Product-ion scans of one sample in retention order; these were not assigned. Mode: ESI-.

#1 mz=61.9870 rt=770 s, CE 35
```text
61.9951=21
61.9872=100
```

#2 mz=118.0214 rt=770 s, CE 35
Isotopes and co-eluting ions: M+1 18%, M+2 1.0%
```text
118.0216=28
100.0109=12
74.0316=100
73.0283=35
```

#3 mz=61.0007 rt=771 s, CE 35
```text
60.9919=100
```

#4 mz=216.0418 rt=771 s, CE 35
```text
187.9952=19
175.9416=17
158.0002=20
156.9985=27
150.9585=19
149.9615=59
144.0081=100
133.9840=15
74.9926=32
68.9691=21
```

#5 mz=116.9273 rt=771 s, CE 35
```text
99.0076=10
73.0283=100
```

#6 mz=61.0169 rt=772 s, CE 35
```text
60.9919=100
```

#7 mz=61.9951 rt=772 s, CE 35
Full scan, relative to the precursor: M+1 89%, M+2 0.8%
```text
61.9952=23
61.9872=100
```

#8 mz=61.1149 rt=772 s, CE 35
```text
60.9919=100
```

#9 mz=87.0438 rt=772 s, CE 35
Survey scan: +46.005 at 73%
```text
87.0439=100
84.9007=5
84.8745=5
79.0894=5
```

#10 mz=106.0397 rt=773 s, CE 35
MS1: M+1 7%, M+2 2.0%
```text
106.0399=100
103.9190=1
102.9222=1
87.9240=1
79.0290=1
65.0133=15
64.0180=11
59.9953=2
```

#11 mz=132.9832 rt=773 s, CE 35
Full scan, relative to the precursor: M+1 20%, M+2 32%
```text
132.9832=100
106.0399=1
93.0000=5
91.0289=1
74.9925=8
74.9897=1
65.0133=1
```

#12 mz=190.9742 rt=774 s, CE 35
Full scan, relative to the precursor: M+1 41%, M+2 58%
```text
190.9742=100
164.9386=10
150.9584=3
134.9810=1
132.9831=2
90.9701=4
76.9901=1
74.9925=1
```

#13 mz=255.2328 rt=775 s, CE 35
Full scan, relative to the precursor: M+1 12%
```text
255.2328=100
241.9229=3
241.9107=1
228.9331=2
215.9430=1
172.9760=1
156.9984=7
148.9610=1
131.0188=2
74.9926=2
```

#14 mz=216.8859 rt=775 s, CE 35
```text
194.9489=19
176.9379=25
168.9920=25
158.9961=24
156.9984=30
150.9585=100
134.9809=21
116.9275=21
76.9901=18
74.9927=40
```

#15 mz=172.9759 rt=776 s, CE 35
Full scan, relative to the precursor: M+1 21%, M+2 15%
```text
172.9760=100
154.9588=12
154.9466=14
146.9966=20
144.9810=34
132.9833=66
132.0557=5
118.9652=3
90.9701=14
74.9926=30
```

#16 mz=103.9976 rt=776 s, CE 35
```text
78.9389=15
60.0079=100
50.0531=15
```

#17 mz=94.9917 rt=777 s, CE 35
```text
94.9918=14
76.9688=100
```

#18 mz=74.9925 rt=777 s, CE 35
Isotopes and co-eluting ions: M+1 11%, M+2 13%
```text
74.9926=100
59.9661=1
```

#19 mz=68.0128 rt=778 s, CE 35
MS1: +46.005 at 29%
```text
68.0130=100
66.3222=1
65.9973=4
50.0024=39
```

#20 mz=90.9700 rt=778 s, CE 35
```text
90.9701=100
74.9895=7
64.0181=1
63.9172=1
59.9661=1
50.0024=3
```

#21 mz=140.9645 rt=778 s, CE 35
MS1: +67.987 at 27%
```text
140.9649=2
75.9935=2
74.9926=100
63.9613=6
```

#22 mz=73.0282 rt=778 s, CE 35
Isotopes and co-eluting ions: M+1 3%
```text
73.0283=100
```

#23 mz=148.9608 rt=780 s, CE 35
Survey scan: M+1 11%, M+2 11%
```text
148.9609=100
106.0398=2
75.9934=2
74.9926=58
```

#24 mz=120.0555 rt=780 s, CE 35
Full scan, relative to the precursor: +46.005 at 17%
```text
120.0556=100
94.9917=6
79.9562=4
79.0290=4
76.0359=2
65.0133=3
61.9871=5
51.0060=1
```

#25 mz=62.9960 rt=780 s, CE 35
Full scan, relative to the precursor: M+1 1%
```text
62.9961=100
```

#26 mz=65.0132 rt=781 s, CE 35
```text
65.0133=100
64.9691=1
64.0054=2
```

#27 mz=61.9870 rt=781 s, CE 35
```text
61.9951=22
61.9871=100
```

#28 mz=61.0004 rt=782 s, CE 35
```text
60.9919=100
```

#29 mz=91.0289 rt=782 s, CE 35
```text
91.0289=100
74.9896=51
64.0181=5
50.0024=18
```

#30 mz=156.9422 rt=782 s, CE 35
```text
156.9424=6
133.9841=8
131.0190=28
130.0400=8
129.0033=4
93.0527=22
92.0493=5
90.9701=100
74.9926=15
65.0133=3
```

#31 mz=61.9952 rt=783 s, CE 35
```text
61.9951=23
61.9871=100
```

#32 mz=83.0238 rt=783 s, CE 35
```text
83.0238=100
65.0132=1
60.0852=1
```

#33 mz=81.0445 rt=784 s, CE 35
```text
81.0446=100
78.9578=14
65.0133=19
64.0181=6
```

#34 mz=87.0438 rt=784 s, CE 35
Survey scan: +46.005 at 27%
```text
87.0439=100
72.2546=4
69.7392=4
69.2595=5
67.8284=5
63.9489=4
63.7266=4
62.8742=4
61.3550=5
53.2613=5
```

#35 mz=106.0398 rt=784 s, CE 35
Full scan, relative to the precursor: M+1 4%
```text
106.0399=100
103.9190=1
102.9224=1
79.0289=1
65.0133=14
64.0180=11
59.9953=2
```

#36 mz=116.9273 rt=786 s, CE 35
```text
116.9274=12
99.9247=2
99.0075=9
73.0283=100
```

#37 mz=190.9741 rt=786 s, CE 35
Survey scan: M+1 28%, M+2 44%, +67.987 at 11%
```text
190.9741=100
176.9375=1
168.9603=1
164.9385=11
150.9585=4
134.9807=1
132.9833=2
90.9701=4
76.9900=1
74.9925=1
```

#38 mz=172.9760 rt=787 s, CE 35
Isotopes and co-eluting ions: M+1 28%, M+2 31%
```text
172.9760=91
154.9587=18
154.9466=21
144.9809=3
133.9842=4
132.9833=100
132.0556=5
91.0288=3
90.9701=19
74.9926=48
```

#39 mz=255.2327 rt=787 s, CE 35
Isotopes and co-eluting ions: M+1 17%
```text
255.2329=100
250.9397=1
241.9228=2
241.9111=1
228.9331=3
218.0929=1
218.0793=1
172.9761=2
148.9609=2
74.9925=2
```

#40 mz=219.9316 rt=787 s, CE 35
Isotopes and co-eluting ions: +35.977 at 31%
```text
216.0481=83
216.0354=20
131.8828=10
122.1325=11
116.9509=11
74.9926=100
```

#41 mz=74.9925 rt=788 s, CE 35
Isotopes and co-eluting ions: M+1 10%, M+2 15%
```text
74.9925=100
```

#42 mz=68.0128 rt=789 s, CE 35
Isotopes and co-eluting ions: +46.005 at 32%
```text
68.0130=100
65.9973=3
61.2928=1
50.9976=1
50.0024=34
```

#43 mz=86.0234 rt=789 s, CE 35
```text
86.0234=100
61.9062=12
58.9734=11
```

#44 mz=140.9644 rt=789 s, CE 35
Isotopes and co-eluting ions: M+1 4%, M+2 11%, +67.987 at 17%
```text
75.9933=2
74.9926=100
63.9613=5
```

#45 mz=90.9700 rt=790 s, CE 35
```text
90.9701=100
80.0560=1
74.9895=7
60.9560=1
50.0024=2
```

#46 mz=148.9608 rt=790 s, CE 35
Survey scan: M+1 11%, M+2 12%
```text
148.9609=100
90.9701=1
75.9933=1
74.9926=60
```

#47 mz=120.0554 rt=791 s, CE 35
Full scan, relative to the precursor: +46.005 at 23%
```text
120.0555=100
105.0322=2
94.9918=6
79.9560=3
79.0289=3
65.9972=2
65.0132=4
61.9871=3
```

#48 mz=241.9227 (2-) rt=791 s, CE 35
```text
302.0364=16
241.9230=100
229.4334=29
228.9331=80
217.7684=17
217.7555=39
215.9435=33
202.9534=13
195.9191=12
74.9926=98
```

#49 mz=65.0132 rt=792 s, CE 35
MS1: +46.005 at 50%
```text
65.0133=100
64.9691=2
64.0055=2
```

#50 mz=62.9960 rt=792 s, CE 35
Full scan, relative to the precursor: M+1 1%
```text
62.9961=100
60.9919=1
```

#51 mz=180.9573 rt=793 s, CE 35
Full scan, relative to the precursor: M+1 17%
```text
180.9574=3
158.9753=19
140.9646=50
93.0333=2
74.9926=100
```

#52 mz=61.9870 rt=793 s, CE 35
```text
61.9951=22
61.9871=100
60.9919=1
```

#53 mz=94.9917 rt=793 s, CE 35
```text
94.9918=18
76.9688=100
```

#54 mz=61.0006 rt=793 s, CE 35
```text
60.9919=100
```

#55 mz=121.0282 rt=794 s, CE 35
```text
121.0283=46
95.0769=5
94.9918=100
94.0682=5
93.0335=26
79.0286=6
65.9972=11
65.0133=6
64.0007=4
```

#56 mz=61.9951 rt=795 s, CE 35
```text
61.9952=23
61.9872=100
60.9919=1
```

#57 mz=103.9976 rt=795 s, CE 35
```text
87.3142=15
73.9238=16
60.0079=100
```

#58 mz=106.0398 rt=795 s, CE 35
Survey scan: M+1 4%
```text
106.0399=100
103.9189=2
102.9221=2
87.9241=1
79.0288=1
70.0149=1
65.0133=14
64.0181=12
59.9953=2
59.9611=1
```

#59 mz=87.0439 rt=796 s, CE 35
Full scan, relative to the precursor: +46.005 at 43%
```text
87.0439=100
85.4620=4
75.2464=4
75.2380=6
75.1852=5
75.1529=4
69.1041=4
69.0986=4
66.3061=5
63.4806=4
```

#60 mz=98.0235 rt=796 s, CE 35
```text
98.0236=100
70.0287=4
63.9054=2
57.9379=3
```

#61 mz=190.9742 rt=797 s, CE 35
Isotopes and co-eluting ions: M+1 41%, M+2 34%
```text
190.9742=100
168.9604=1
164.9386=12
150.9583=4
134.9808=1
132.9834=2
90.9701=4
76.9900=1
74.9925=1
```

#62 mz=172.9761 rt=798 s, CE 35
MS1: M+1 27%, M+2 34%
```text
172.9760=87
154.9588=20
154.9465=18
146.0349=3
133.9839=4
132.9832=100
132.0556=5
90.9701=19
74.9926=51
65.0132=3
```

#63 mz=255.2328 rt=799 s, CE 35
```text
255.2328=100
242.9214=1
241.9228=5
228.9326=3
216.0446=4
215.9432=2
214.9330=1
172.9757=2
148.9609=2
74.9925=3
```

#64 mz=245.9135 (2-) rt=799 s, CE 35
```text
254.9292=17
254.4307=12
245.9125=12
241.9393=23
233.4239=21
232.9236=100
219.9338=29
217.7104=32
76.9900=13
74.9926=62
```

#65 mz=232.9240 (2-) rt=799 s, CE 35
```text
338.8958=18
276.9426=31
258.9443=38
250.9634=100
232.9241=55
219.9339=21
214.9135=8
206.9521=41
192.9716=82
74.9925=54
```

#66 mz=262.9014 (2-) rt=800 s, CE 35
```text
306.8994=24
280.9204=47
271.9200=24
258.9282=53
258.4291=31
250.4118=36
249.9115=100
236.9217=54
222.9148=62
74.9926=29
```

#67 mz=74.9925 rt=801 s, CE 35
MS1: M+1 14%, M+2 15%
```text
74.9926=100
```

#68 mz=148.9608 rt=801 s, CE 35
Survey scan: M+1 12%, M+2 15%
```text
148.9609=100
106.0400=1
90.9700=1
75.9934=2
74.9926=58
```

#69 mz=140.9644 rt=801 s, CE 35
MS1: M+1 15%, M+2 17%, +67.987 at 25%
```text
75.9933=2
74.9926=100
63.9612=5
```

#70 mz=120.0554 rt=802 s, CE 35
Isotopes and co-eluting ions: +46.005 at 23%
```text
120.0556=100
115.9988=2
103.0900=2
94.9918=7
80.0570=2
79.9561=2
79.0290=2
75.9057=2
65.0133=2
61.9871=5
```

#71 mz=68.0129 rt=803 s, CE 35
```text
68.0130=100
65.9973=3
64.3594=1
63.8618=1
53.9092=1
50.0024=34
```

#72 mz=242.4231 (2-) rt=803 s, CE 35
```text
242.4225=75
229.9330=75
229.4332=63
228.9330=67
222.1671=31
216.9255=43
216.4436=41
215.9433=32
203.9531=22
74.9925=100
```

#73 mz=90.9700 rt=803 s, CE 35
```text
90.9701=100
83.9350=1
82.9912=1
76.9097=1
75.9612=1
74.9896=8
64.0181=1
59.9661=1
50.0024=4
```

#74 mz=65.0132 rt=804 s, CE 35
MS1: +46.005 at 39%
```text
65.0133=100
64.9690=2
64.0055=2
```

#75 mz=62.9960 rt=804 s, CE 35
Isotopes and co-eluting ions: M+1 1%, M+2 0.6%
```text
62.9961=100
60.9919=1
```

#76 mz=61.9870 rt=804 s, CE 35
```text
61.9951=22
61.9871=100
```

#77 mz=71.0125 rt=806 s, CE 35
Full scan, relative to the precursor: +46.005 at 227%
```text
71.0126=100
61.3370=4
60.7303=3
53.5610=3
50.0254=3
```

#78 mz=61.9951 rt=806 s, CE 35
```text
61.9951=23
61.9871=100
```

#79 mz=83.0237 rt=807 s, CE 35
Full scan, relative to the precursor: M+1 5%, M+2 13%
```text
83.0238=100
69.0801=1
65.0133=1
60.0367=1
```

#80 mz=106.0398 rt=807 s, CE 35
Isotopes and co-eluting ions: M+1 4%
```text
106.0399=100
103.9191=2
102.9221=1
95.9708=1
72.9279=1
69.9460=1
65.0133=14
64.0181=11
62.0464=1
59.9953=3
```

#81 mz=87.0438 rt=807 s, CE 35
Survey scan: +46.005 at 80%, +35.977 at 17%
```text
87.0439=100
78.9515=5
59.0128=6
```

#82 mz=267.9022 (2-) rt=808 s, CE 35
```text
263.9163=10
242.4236=26
241.9229=100
228.9330=38
224.0448=10
219.0833=33
215.9437=15
166.0536=25
72.9918=8
61.9871=16
```

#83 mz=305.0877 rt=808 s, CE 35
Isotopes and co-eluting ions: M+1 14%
```text
305.0875=2
269.9020=2
101.0232=100
57.0334=2
```

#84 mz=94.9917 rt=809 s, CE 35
```text
94.9918=24
76.9688=100
```

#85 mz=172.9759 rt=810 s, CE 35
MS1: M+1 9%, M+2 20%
```text
172.9760=83
154.9588=23
154.9467=17
132.9832=100
132.0557=6
130.9826=14
101.0082=6
90.9700=19
74.9925=56
72.9919=6
```

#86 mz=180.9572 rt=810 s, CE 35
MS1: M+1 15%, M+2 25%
```text
180.9570=7
158.9752=13
140.9646=42
137.0235=2
93.0333=3
75.9935=3
74.9926=100
```

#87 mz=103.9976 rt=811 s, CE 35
```text
60.0078=100
53.0778=23
52.9583=23
```

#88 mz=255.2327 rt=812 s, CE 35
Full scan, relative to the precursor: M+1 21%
```text
255.2329=100
241.9348=1
241.9228=3
241.9110=1
228.9330=2
215.9434=1
172.9760=2
148.9608=2
78.9578=2
74.9926=3
```

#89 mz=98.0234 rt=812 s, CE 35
```text
98.0235=100
76.4886=3
70.0286=3
69.3515=2
68.8571=3
66.3714=4
63.6562=3
61.2666=3
```

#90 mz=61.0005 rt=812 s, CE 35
```text
60.9919=100
```

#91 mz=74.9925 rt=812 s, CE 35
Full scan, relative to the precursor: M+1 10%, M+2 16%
```text
74.9926=100
59.9660=1
```

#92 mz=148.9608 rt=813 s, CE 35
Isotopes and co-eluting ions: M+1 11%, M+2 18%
```text
148.9609=100
106.0399=1
90.9699=1
75.9933=2
74.9926=63
```

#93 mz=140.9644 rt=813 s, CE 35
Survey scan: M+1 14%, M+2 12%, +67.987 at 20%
```text
74.9926=100
63.9612=5
```

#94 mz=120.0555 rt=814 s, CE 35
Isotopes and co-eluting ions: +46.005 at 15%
```text
120.0556=100
101.8985=1
96.8666=1
94.9918=7
79.0289=5
65.9975=2
65.0133=3
61.9871=3
54.9869=2
```

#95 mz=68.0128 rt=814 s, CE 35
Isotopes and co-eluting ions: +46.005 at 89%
```text
68.0129=100
66.2599=1
65.9972=3
50.0024=34
```

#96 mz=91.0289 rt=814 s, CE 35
```text
91.0289=100
74.9895=43
64.0181=5
59.9661=6
50.0024=21
```

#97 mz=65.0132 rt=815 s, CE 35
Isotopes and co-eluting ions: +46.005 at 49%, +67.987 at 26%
```text
65.0133=100
64.9691=2
64.0055=2
63.9612=1
```

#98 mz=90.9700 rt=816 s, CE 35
```text
90.9701=100
81.0287=1
74.9895=7
65.0133=1
64.0180=1
59.9660=1
50.0024=6
```

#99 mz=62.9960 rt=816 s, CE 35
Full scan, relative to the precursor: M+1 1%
```text
62.9961=100
60.9919=1
```

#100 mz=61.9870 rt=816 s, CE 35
```text
61.9951=25
61.9871=100
```

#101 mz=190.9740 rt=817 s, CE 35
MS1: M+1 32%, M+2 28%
```text
190.9742=100
164.9386=13
150.9585=4
132.9832=2
108.0555=1
96.9685=1
90.9701=5
78.9578=6
76.9901=1
74.9926=1
```

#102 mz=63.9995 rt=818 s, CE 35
```text
63.9994=100
60.9920=2
51.9318=3
```

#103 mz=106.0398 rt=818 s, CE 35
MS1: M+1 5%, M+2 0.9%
```text
106.0399=100
103.9190=1
102.9222=1
79.0290=1
65.0133=15
64.0181=11
59.9953=2
```

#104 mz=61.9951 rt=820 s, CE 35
```text
61.9951=23
61.9871=100
```

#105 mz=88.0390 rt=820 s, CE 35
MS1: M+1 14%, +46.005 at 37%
```text
88.0391=100
82.4700=14
75.4886=14
75.4695=12
75.4259=13
72.3097=13
69.2848=12
60.1861=12
58.1561=12
54.6681=12
```

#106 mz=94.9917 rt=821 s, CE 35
```text
94.9918=30
76.9688=100
```

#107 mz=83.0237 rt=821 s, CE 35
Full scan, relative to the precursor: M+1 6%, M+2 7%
```text
83.0239=100
65.0134=1
```

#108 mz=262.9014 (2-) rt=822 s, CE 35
```text
306.8996=18
280.9201=39
271.9183=18
258.9284=40
250.4125=22
249.9117=100
236.9219=39
222.9147=62
78.9579=21
74.9925=27
```

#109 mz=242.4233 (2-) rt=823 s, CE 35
```text
242.4235=97
229.9319=58
229.4338=55
228.9334=56
221.1969=36
216.9258=38
216.4442=35
215.9432=35
76.9900=37
74.9925=100
```

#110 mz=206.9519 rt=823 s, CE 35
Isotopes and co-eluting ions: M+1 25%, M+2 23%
```text
206.9520=100
148.9611=1
140.9647=1
132.9834=7
78.9578=2
74.9926=2
```

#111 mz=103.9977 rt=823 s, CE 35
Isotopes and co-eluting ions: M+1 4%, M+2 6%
```text
68.9065=20
60.0078=100
60.0064=23
```

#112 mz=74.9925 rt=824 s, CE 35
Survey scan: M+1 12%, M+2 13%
```text
74.9926=100
59.9661=1
```

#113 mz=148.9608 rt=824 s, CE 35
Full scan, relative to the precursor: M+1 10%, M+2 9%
```text
148.9609=100
90.9702=1
75.9934=1
74.9926=56
```

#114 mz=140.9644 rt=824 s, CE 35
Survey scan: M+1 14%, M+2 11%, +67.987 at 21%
```text
140.9647=2
75.9934=2
74.9926=100
63.9612=5
```

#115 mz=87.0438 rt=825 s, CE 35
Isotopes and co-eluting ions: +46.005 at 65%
```text
87.0439=100
82.7990=6
70.5163=5
69.6702=7
69.6273=5
66.7853=7
57.1897=6
50.0128=5
```

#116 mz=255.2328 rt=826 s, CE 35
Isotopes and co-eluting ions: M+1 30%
```text
255.2328=100
250.9400=1
241.9233=3
241.9103=2
228.9330=3
215.9437=1
214.9328=1
172.9761=2
148.9610=2
74.9925=3
```

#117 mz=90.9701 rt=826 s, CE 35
```text
90.9701=100
74.9895=9
67.0346=1
64.0180=1
50.0024=3
```

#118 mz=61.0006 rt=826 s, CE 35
```text
60.9919=100
```

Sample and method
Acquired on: Q Exactive
Material: standard mix of compounds in water
Run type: standard
Method: HILIC negative mode DDA
Sample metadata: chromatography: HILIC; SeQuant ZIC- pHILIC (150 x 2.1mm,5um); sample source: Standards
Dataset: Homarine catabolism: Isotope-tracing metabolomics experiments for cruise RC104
